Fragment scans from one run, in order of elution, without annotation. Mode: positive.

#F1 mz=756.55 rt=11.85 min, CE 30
62.52 40
62.87 47
65.41 41
65.41 44
68.07 47
70.89 55
70.90 43
77.19 47
92.72 40
97.13 40
151.97 41
154.28 57
223.97 51
225.43 100
234.74 48
264.05 42
537.77 45
751.38 48

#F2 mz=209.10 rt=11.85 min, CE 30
62.82 100
65.33 99
68.02 100
71.07 84
75.48 86
77.24 81
80.71 92
83.98 88
89.87 75
97.72 81
102.16 88
126.14 87
129.42 78
133.43 86

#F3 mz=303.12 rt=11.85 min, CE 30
60.94 32
61.05 30
63.45 34
64.22 30
65.94 28
70.86 32
71.64 32
74.72 28
81.43 33
102.10 35
165.99 30
190.78 34
199.03 32
223.27 61
223.29 100
227.09 30
301.49 38

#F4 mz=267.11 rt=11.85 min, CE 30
50.11 47
60.52 48
62.72 51
62.96 58
71.03 57
77.37 56
86.02 45
87.94 51
102.09 49
115.26 55
133.23 54
137.43 49
150.96 50
157.50 49
188.38 50
225.61 76
225.62 100
252.80 48

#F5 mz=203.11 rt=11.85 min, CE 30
50.57 100
58.76 89
59.47 90
62.93 87
65.33 85
68.18 99
68.78 96
70.93 87
71.33 100
84.47 91
90.28 86
90.85 90
93.85 83
97.36 83
103.38 95
118.70 89
137.41 89
189.07 90

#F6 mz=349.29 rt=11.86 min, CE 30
51.45 26
53.54 26
54.04 25
62.78 30
65.96 29
68.72 28
68.74 27
71.14 25
78.02 29
91.57 26
113.78 31
124.01 27
136.90 25
156.43 26
156.81 27
186.63 26
222.61 100
222.63 37

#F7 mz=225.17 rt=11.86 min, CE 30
50.24 84
62.93 84
66.90 74
68.17 68
68.79 84
74.08 100
74.09 82
77.38 82
79.47 78
79.99 70
84.50 86
88.62 85
102.43 90
107.21 74
110.36 83
165.95 76
174.53 82
174.58 91

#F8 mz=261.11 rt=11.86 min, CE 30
59.92 69
61.65 74
62.94 86
63.00 77
65.45 100
68.11 77
74.07 82
77.80 81
96.39 80
126.56 85
144.45 74
166.84 78
173.75 92
175.36 74
183.64 67
201.71 78
241.63 80

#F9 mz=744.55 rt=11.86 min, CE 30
65.26 39
65.33 46
65.36 40
68.03 57
68.05 39
68.08 44
70.93 51
73.93 39
77.18 54
77.28 40
107.46 40
224.95 100
243.72 45
257.56 46
315.80 45
366.39 42
452.80 40
533.99 41

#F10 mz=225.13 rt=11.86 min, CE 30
60.45 32
61.10 29
65.25 35
65.33 34
65.35 31
67.99 40
79.43 30
88.49 29
102.09 40
106.87 36
107.51 32
137.31 37
137.77 36
140.23 36
161.46 36
171.98 36
178.42 40
224.84 100

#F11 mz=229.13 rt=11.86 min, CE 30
53.71 33
54.69 30
63.41 39
65.93 30
65.96 34
68.64 30
68.65 32
68.76 37
81.15 32
88.61 33
89.46 34
103.54 32
104.19 34
113.06 33
117.23 32
139.41 36
168.25 34
224.83 100

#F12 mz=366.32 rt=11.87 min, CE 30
54.43 18
62.85 16
62.96 17
62.96 18
65.56 21
71.30 19
74.20 22
80.95 16
81.93 19
89.74 16
91.21 17
92.17 17
104.59 16
157.95 16
165.07 16
210.00 17
221.70 100
301.48 36

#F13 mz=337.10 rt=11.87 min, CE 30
54.67 27
62.71 25
65.49 25
74.08 25
77.31 30
81.73 33
88.16 29
88.22 26
88.38 24
102.23 30
143.99 24
144.68 25
152.11 26
181.38 26
191.30 24
224.25 100
291.03 27
301.49 32

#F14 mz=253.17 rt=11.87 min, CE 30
50.57 45
55.47 46
55.95 49
58.99 46
63.44 46
71.56 46
72.43 56
73.83 51
81.51 63
92.17 49
116.31 48
136.28 62
139.31 47
184.46 52
215.97 55
222.28 51
224.23 100
224.25 62

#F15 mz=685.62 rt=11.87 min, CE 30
51.32 32
55.84 31
60.52 36
62.89 31
68.17 45
68.24 36
71.01 33
80.78 33
121.67 33
145.63 33
224.78 100
281.19 35
298.01 37
298.95 33
301.49 47
333.24 35
434.12 36
681.69 38

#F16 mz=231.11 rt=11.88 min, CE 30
62.98 38
65.24 42
65.46 48
65.46 46
68.04 51
68.08 48
74.04 42
77.25 42
88.49 39
123.80 43
133.43 41
180.32 47
225.42 100

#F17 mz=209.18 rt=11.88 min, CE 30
50.14 75
51.81 73
60.26 75
61.73 84
62.96 77
65.37 89
65.44 94
65.45 74
68.27 96
77.47 83
83.20 81
91.84 80
126.40 81
134.92 80
147.25 100

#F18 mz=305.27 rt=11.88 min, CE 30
50.45 42
63.33 39
67.41 37
68.65 34
68.69 39
68.72 37
85.23 38
102.09 43
142.63 38
205.00 39
223.24 68
223.25 100
284.88 46
298.14 43
301.49 46

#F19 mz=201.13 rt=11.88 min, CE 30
58.30 55
60.39 84
62.80 81
62.83 65
62.93 71
65.34 100
68.03 77
71.08 98
74.38 63
77.40 67
84.39 65
92.82 59
130.35 68
131.67 61
145.04 73
172.36 68

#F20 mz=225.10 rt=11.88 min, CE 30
50.83 23
52.46 26
53.53 22
58.09 23
67.83 24
70.97 28
139.24 26
180.74 29
200.24 28
221.51 29
222.92 100

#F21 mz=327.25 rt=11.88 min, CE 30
51.74 16
63.01 15
63.94 16
74.17 16
74.22 17
84.02 16
84.64 16
102.10 17
113.75 16
123.75 16
125.11 17
125.12 17
125.48 21
177.15 17
221.11 100
221.13 24
251.65 17
301.50 31

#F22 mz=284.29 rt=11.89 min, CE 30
53.78 29
63.45 33
65.97 32
71.49 30
76.95 31
77.88 29
77.93 32
89.25 37
101.34 32
103.17 36
142.02 30
143.53 34
173.91 33
223.61 100
236.07 42

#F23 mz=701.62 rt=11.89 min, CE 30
60.52 32
61.05 31
61.34 29
62.05 31
68.13 30
68.21 39
71.58 33
74.07 38
77.34 29
86.81 31
92.85 35
116.66 32
181.08 30
222.70 100
301.49 54
555.62 33
598.47 39
658.04 31

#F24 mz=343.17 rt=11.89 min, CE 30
52.26 45
65.39 58
65.50 45
68.20 56
68.20 53
71.63 48
79.19 54
88.53 47
97.34 54
107.61 49
110.86 47
124.15 46
133.10 45
193.35 49
204.91 49
225.65 100
303.89 65
336.01 47

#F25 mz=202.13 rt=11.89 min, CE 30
52.78 67
60.35 84
62.03 74
62.77 68
62.80 94
62.83 78
68.10 100
71.05 73
72.64 72
80.67 78
89.55 68
90.29 68
105.94 95
107.73 85
125.70 73
130.84 80
172.59 75
173.22 84

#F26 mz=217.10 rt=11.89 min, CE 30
57.38 89
62.68 76
62.73 80
62.82 89
62.85 81
67.46 74
70.87 100
84.55 96
97.21 78
108.84 93
109.75 79
111.08 84
114.72 88
135.90 86
141.40 82
155.74 86
189.89 92

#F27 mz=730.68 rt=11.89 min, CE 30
55.71 34
59.75 33
63.41 45
68.68 41
85.18 42
88.77 33
99.83 36
115.28 38
137.28 38
187.73 34
257.93 34
301.49 100
424.78 35
483.83 39
552.32 38
577.94 45
613.72 37
728.09 39

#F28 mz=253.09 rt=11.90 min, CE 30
54.84 74
59.43 84
62.81 94
62.90 88
62.90 100
65.44 82
68.20 87
71.00 88
71.07 86
71.85 95
77.85 95
92.61 77
102.25 78
107.59 76
163.40 83
222.02 82
225.27 81
230.15 77

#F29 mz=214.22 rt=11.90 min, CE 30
65.53 98
68.29 95
68.31 84
86.04 86
97.81 74
111.54 80
137.81 67
174.76 83
191.58 78
199.27 100

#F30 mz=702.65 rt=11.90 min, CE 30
65.36 50
68.01 50
68.05 62
70.86 62
71.54 56
73.39 46
73.76 48
87.17 46
90.39 47
116.28 46
225.59 100
234.09 50
274.77 55
411.55 61
413.76 48
451.87 52
473.49 45
621.56 48

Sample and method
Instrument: Thermo Q Exactive HF-X Orbitrap
Run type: pooled QC
Method: reversed phase C30, polarity switching
Sample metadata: sec fraction: QC Pool; chromatography: Reversed phase; Thermo Accucore C30 (150 x 2.1 mm, 2.6 µm); sample source: Plasma VLDL Fraction
Dataset: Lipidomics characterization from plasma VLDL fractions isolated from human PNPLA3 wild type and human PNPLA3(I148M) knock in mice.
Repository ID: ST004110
